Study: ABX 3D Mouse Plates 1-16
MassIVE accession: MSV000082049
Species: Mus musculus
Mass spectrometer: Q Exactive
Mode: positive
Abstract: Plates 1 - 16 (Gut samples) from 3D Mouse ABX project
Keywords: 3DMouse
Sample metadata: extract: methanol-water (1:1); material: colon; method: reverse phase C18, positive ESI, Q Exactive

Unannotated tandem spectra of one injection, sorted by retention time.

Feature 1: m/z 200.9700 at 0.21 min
<peaks>
(84.081, 48)
(84.960, 337)
(102.970, 71)
(134.999, 219)
(153.010, 106)
(162.994, 238)
(172.978, 99)
(190.989, 999)
(191.990, 99)
(200.973, 203)
</peaks>

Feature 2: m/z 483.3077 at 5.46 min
<peaks>
(86.097, 31)
(95.085, 36)
(126.022, 45)
(184.074, 32)
(197.929, 33)
(209.115, 119)
(228.049, 54)
(341.133, 39)
(443.103, 32)
(483.309, 999)
</peaks>

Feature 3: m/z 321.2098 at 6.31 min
<peaks>
(53.982, 42)
(56.965, 231)
(151.112, 72)
(217.076, 63)
(321.210, 999)
</peaks>

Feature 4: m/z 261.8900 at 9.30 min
<peaks>
(57.066, 472)
(58.066, 566)
(59.050, 999)
(68.961, 554)
(78.945, 592)
(114.019, 619)
</peaks>
